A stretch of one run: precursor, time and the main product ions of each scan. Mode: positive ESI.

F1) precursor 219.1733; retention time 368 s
strong (>30%): 219.1724
medium (5-30%): 172.1073 172.9552 175.0909

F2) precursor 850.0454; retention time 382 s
strong (>30%): 808.0024 850.0511
medium (5-30%): 207.0075 245.9408 256.9658 262.7994 267.0116 283.9659 299.9205 319.8996 358.9858 359.9313 371.9920 388.9846 431.9024 480.9880 513.9678 528.6053 563.9493 583.8598 607.8732 637.9963 675.6437 675.9430 696.8801 767.0273 808.8817 808.9983

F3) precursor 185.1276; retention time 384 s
strong (>30%): 185.1290
medium (5-30%): 110.0695 116.9746 124.0921 143.9595 147.9425 161.9698 162.0119 178.9671 179.9879
weak (<5%): 85.0263 112.1138 120.9823 124.0755 126.0956 140.0916 149.1124 157.1393 160.9765 163.0935 167.0185 167.1075 170.0517 177.9741 179.1019 180.0104 181.9669

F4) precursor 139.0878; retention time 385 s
strong (>30%): 139.0873
medium (5-30%): 121.0790

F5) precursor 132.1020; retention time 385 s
strong (>30%): 132.1013
medium (5-30%): 86.0499

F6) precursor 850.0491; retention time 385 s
strong (>30%): 807.9869 850.0392
medium (5-30%): 151.1430 175.9877 236.9619 288.9979 317.9177 337.9375 341.9337 342.9142 348.9759 350.9648 388.9894 456.9511 470.9792 472.9592 473.9324 474.9606 480.0219 564.9769 591.8448 655.3633 655.9566 665.4343 675.9844 807.8333 807.8765 808.9960

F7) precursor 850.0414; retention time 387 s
strong (>30%): 807.9992 850.0490
medium (5-30%): 224.0564 225.9339 245.9061 245.9437 248.9193 259.9414 274.9592 295.1827 348.9810 414.9929 443.2624 451.9304 453.0971 471.8882 482.1440 483.9710 551.4976 563.9615 565.9641 595.1870 675.9771 676.0089 765.8447 807.9256 808.9858 810.0027

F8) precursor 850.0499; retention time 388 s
strong (>30%): 808.0044 850.0577
medium (5-30%): 227.0049 236.9577 245.8893 247.9290 308.0831 340.9279 348.9783 418.9126 445.7383 452.1305 461.0052 471.9597 482.0096 503.9716 551.5109 675.9691 807.8806 808.8342 808.8937 809.0092
weak (<5%): 229.9233 250.1268 350.9844 359.9531 606.0120 684.2100

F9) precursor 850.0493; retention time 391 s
strong (>30%): 807.9877 850.0543
medium (5-30%): 236.9634 239.2329 243.9388 245.9354 248.9136 254.9743 263.9975 292.9334 298.9118 301.1075 319.9225 320.9325 391.9205 407.1468 431.9460 451.9636 470.9151 541.9534 551.4721 551.5132 653.3462 675.9792 807.8907 809.0032 809.9772 843.3107

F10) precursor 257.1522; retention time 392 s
strong (>30%): 257.1512
medium (5-30%): 167.1461 197.0723 197.1269 215.1937 233.9395
weak (<5%): 254.9760

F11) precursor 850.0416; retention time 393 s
strong (>30%): 808.0024
medium (5-30%): 219.1139 236.9460 245.9374 257.2108 317.9288 362.0390 379.9574 391.8959 464.2046 465.0588 503.9716 551.4998 583.9353 635.9417 675.9125 675.9631 676.9990 751.0683 790.7296 806.9050 809.0362 810.1330 850.0421
weak (<5%): 318.9222 329.9851 431.9423 473.9013

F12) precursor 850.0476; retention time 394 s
strong (>30%): 807.9890 850.0583
medium (5-30%): 238.9512 245.9419 248.9074 256.9655 276.1306 277.9525 300.9694 312.9293 314.8210 319.9420 324.9378 347.9858 365.1178 431.9228 501.2294 543.9867 563.0733 563.9921 605.2182 635.9492 675.9724 676.9902 677.9849 696.0092 790.9322 809.0068

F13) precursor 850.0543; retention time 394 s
strong (>30%): 807.9939 850.0549
medium (5-30%): 228.9005 236.9494 247.9358 277.9168 277.9743 279.1544 318.8801 339.9335 346.9747 362.9756 454.2820 471.9686 543.9526 544.7886 551.5058 564.9139 568.2095 583.9749 635.9521 637.9555 675.9922 677.9698 807.8959 809.0027 810.0009 848.2935

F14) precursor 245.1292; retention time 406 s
strong (>30%): 120.0794 240.0632

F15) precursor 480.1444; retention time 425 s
strong (>30%): 223.0651 225.0488 297.0869 299.0617
medium (5-30%): 163.1419 207.0315 209.0038 224.0690 225.0291 226.0511 227.0452 247.0155 248.9928 265.0025 267.9828 268.9811 281.0523 284.0334 285.0042 298.0786 299.0169 300.0675 301.0591 371.0802 372.0637 372.0942 478.4468 478.5256

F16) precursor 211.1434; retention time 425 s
strong (>30%): 211.1474
medium (5-30%): 183.1534
weak (<5%): 154.0731

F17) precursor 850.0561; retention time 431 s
strong (>30%): 808.0053 809.0063
medium (5-30%): 254.8109 256.7974 274.8417 279.9773 299.9129 319.9489 353.2453 373.0754 387.2148 418.9852 440.9967 451.9573 471.9389 519.2637 552.5076 553.5292 563.9615 628.2293 654.3528 675.9844 695.9630 705.7484 789.9366 809.9779 810.0277 826.3403

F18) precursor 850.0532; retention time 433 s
strong (>30%): 808.0097
medium (5-30%): 178.1070 196.8663 237.9305 245.9406 248.9986 276.9912 285.2072 297.9129 299.9248 301.1216 319.9191 343.8566 409.9775 431.9438 510.8692 523.9479 551.4583 551.4828 552.4811 552.5281 675.9539 675.9921 676.9870 733.0685 807.9087 808.9948 850.0417

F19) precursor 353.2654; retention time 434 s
strong (>30%): 353.2704
medium (5-30%): 243.0933 296.2226 309.0606 331.3003 333.2835
weak (<5%): 220.1137 295.1531 308.0840 313.2844 332.3358 348.7484 351.1315

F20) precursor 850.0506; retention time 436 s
strong (>30%): 808.0056 850.0562
medium (5-30%): 175.9942 198.9815 206.9658 219.1353 228.9153 236.9543 248.9028 256.9662 266.8595 267.0202 301.0960 325.9820 337.9368 348.9809 472.9521 551.4628 551.5114 552.5126 594.5688 636.9632 675.9929 720.3710 761.5483 807.8389 809.0150 810.0123

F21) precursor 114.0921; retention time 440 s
strong (>30%): 114.0947
medium (5-30%): 90.9473

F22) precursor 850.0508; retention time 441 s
strong (>30%): 808.0008 850.0496
medium (5-30%): 175.9841 247.9256 261.0885 287.9963 320.9139 335.0002 360.9140 368.9662 371.3141 471.9662 543.5071 543.9521 563.9488 563.9904 675.9859 797.5654 807.8969 808.8834 809.0099
weak (<5%): 184.9625 373.9774 520.8713 551.3962 676.9741 695.9786 809.9835

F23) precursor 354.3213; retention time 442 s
strong (>30%): 331.3057 354.3226
medium (5-30%): 82.9470 101.0440 117.0739 142.9474 145.1078 149.0973 227.1203 235.1001 270.2868 293.2894 297.0402 299.2636 312.0351 313.2946 314.2917 317.9962 328.7550 329.4022 332.3080 349.2682 349.3220

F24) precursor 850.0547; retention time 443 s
strong (>30%): 807.9994 809.0012 850.0496
medium (5-30%): 160.0835 205.1326 245.0786 254.8078 299.2559 299.9250 301.1179 320.8982 339.9100 342.1960 343.7134 355.3075 431.9403 451.9545 461.0008 552.5007 563.9445 563.9850 564.9438 588.4975 619.6251 655.9462 658.9840 675.9667 807.8679

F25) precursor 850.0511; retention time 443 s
strong (>30%): 551.4954 807.9957 850.0562
medium (5-30%): 176.9686 216.9277 236.9663 247.9205 283.0140 329.9886 338.1740 339.9355 360.9260 389.0058 408.1427 417.1487 423.2452 432.9360 451.9496 470.9989 552.4982 563.9684 675.9855 677.0060 807.8826 808.7538 808.9066 808.9966 810.0201

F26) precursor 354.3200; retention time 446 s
strong (>30%): 331.3045 354.3210
medium (5-30%): 117.0817 121.0664 123.0529 147.0966 271.0909 285.1425 333.2900 333.3079 333.7669 338.3352 349.2845

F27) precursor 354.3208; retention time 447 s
strong (>30%): 95.0145 313.2992 331.3019 332.2979 354.3173
medium (5-30%): 93.0359 99.0608 142.9403 175.0948 209.0894 245.1955 297.2923 313.2692 323.2725 333.3067

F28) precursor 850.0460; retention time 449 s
strong (>30%): 807.9969
medium (5-30%): 155.9818 227.9302 243.2208 248.9147 254.9573 301.1170 319.9379 327.2746 339.9013 344.9353 359.9564 411.9389 429.9516 461.9966 464.0371 471.9647 480.0329 523.0071 551.4429 551.5038 563.8435 563.9432 655.9963 676.9609 809.0067 809.6237 850.0554

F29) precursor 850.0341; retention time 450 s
strong (>30%): 807.9982 850.0361
medium (5-30%): 222.1615 250.9105 269.9351 295.9394 299.9245 300.7867 301.1179 302.1065 319.8985 339.8987 339.9333 395.2296 431.9511 451.9073 500.9989 551.4921 552.5040 558.9139 563.9364 563.9744 574.9788 655.9643 675.9679 807.9159 808.9890 809.0273

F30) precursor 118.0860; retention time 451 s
strong (>30%): 118.0867
medium (5-30%): 95.0131

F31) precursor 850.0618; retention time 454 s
strong (>30%): 807.9995 850.0600
medium (5-30%): 175.9491 245.9113 245.9382 246.9309 287.1902 299.9334 301.1169 328.9364 335.9710 339.9410 370.8814 389.0011 400.9218 409.9152 430.8311 431.9761 432.9311 439.9939 451.9560 551.5023 551.5508 655.9141 675.9820 808.9135 808.9925 847.5841

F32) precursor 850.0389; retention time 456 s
strong (>30%): 808.0081 850.0382
medium (5-30%): 175.9859 203.1349 228.9027 246.9266 258.9538 285.1893 299.8895 302.1074 314.2816 362.8817 449.9350 451.9628 471.9531 523.9356 544.8979 551.4686 636.0108 636.9744 662.7757 675.9716 676.9457 800.3003 807.8633 808.9194 808.9856 846.6757

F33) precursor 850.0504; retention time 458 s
strong (>30%): 807.9966 850.0429
medium (5-30%): 216.9493 290.2577 328.9619 366.7714 440.9452 450.9103 543.9702 551.5020 620.8222 634.8531 640.8475 675.9338 675.9924 694.8562 781.5068 806.2628 808.9876 809.0170 810.0383
weak (<5%): 223.0958 299.9114 359.9389 363.9400 471.9686 504.7216 511.1081

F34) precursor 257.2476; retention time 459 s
strong (>30%): 257.2508
medium (5-30%): 80.9487 85.0930 111.0652 131.1070 177.1670 197.1140 199.0918 237.2024

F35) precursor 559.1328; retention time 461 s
strong (>30%): 559.1324
medium (5-30%): 223.0634 224.0624 225.0441 267.0034 286.0059 287.0027 357.0643 358.0710 373.1023 374.0977 375.0809 468.3592
weak (<5%): 95.0814 207.0318 211.0108 226.0788 270.9744 288.9947 299.0201 299.0795 355.0732 356.0304 356.0723 362.1508 372.0456 435.0348 527.2792

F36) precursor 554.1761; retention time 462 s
strong (>30%): 223.0642 225.0438 355.0698 371.1000 372.1053
medium (5-30%): 206.9923 207.0376 224.0678 226.0352 252.9730 266.9991 268.9781 281.0550 285.0024 286.0135 297.0836 298.0861 299.0312 299.0562 300.0544 303.0157 305.0112 355.0232 355.9685 356.0719 373.0490 373.0983 374.1017

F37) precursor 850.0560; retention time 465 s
strong (>30%): 807.9982
medium (5-30%): 203.0326 226.9185 228.9026 254.9083 256.9701 286.8423 288.0909 299.9193 317.9305 376.7195 412.9514 451.9842 459.9977 467.2452 509.1609 523.9371 544.9573 553.4948 636.9374 655.4669 675.9816 678.9935 768.4858 808.9200 809.0112 809.0739 810.0427

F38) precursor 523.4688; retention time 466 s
strong (>30%): 523.4698
medium (5-30%): 111.1151 143.1003 208.9755 262.8247 299.0473 349.1086 375.2567

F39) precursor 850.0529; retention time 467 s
strong (>30%): 675.9675 807.9918
medium (5-30%): 95.0919 223.0726 228.9036 241.9496 247.9315 254.9740 319.9303 411.9529 441.9914 451.9724 466.1334 470.1956 551.5056 581.3640 584.9843 604.9527 613.1102 655.9753 676.9858 695.9707 805.5790 807.5435 808.0762 809.0096 809.9800 850.0656

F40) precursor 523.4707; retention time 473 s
strong (>30%): 523.4738
medium (5-30%): 207.2148 209.2123 225.2021 382.3031

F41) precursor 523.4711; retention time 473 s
strong (>30%): 523.4727
medium (5-30%): 95.0824 111.1184 139.1468 151.1510 225.2178 233.1218 239.8584 260.0228 286.7769 328.9423 487.2549 520.5933

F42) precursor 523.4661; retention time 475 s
strong (>30%): 523.4701
medium (5-30%): 95.0753 96.0926 123.1124 125.1315 149.0312 162.9026 210.0577 301.0480 483.0688
weak (<5%): 299.3423 442.8722 479.4590

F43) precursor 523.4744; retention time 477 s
strong (>30%): 523.4766
medium (5-30%): 83.0798 97.1013 109.1001 190.9050 297.0797 299.0588 309.1362 381.2544 393.2228 468.9973 491.0820
weak (<5%): 398.3959

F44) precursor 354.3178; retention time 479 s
strong (>30%): 147.0802 331.3044 354.3144
medium (5-30%): 95.0110 111.1129 142.9493 160.9093 205.1526 233.2017 296.2912 331.2401 331.2752 332.3014 333.3107
weak (<5%): 313.2899

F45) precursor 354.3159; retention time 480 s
strong (>30%): 331.2990 354.3194
medium (5-30%): 95.0171 99.1199 113.0777 147.0920 293.2462 314.2721 315.2991 331.2577 332.2866 332.3091 333.3442 346.7806 349.2958 352.2007

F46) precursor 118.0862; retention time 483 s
strong (>30%): 118.0848
medium (5-30%): 94.9457

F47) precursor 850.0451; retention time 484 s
strong (>30%): 807.9874
medium (5-30%): 156.0716 228.9054 249.9061 269.0024 307.0423 319.9466 324.9227 347.9815 358.9707 365.1304 411.9500 431.9142 436.9565 446.8439 452.9472 523.9505 543.8918 549.0540 573.9935 675.9883 676.9429 737.0545 767.9735 807.7710 807.8213 807.8734 809.0193

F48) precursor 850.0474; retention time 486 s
strong (>30%): 807.9943
medium (5-30%): 184.8903 189.0790 203.0195 228.9031 234.9733 256.9715 314.9810 348.9781 359.9431 368.9719 439.9328 462.0089 517.0556 523.9713 551.5220 563.8673 563.9486 635.9653 675.8925 675.9646 676.9269 676.9595 808.6592 808.9056 809.0029 809.0500 850.0366

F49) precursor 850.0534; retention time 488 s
strong (>30%): 808.0083 850.0465
medium (5-30%): 155.0035 216.9404 219.0997 247.0023 248.8950 308.9430 319.9291 376.2415 501.0163 502.6765 543.9523 551.4940 563.9515 571.9618 635.9539 675.9758 808.9885
weak (<5%): 227.9031 270.7228 347.8155 398.3708 447.7805 541.9768 552.5184 594.5694 605.4573

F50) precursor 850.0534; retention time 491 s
strong (>30%): 808.0107 850.0480
medium (5-30%): 163.9787 238.9781 247.0040 251.9116 269.9733 279.0746 339.9392 367.9888 369.0151 537.4731 543.8880 552.4672 592.0191 596.8162 635.9507 655.9914 675.9952 694.0394 695.9963 714.0149 782.5678 807.8980 808.8758 808.9615 809.0152 811.3870

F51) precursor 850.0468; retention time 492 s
strong (>30%): 808.0097
medium (5-30%): 221.9410 226.9115 247.9386 248.9218 267.9946 299.9334 319.8957 339.9046 344.7670 359.9463 371.0807 431.9030 431.9384 442.0051 451.9606 471.9931 495.4474 503.2145 543.9399 543.9703 551.4849 563.9340 604.5909 807.8603 808.9396 809.0095 809.0604

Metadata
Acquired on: maXis
Run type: blank
Study: Staphylococcus healthy skin isolates
MassIVE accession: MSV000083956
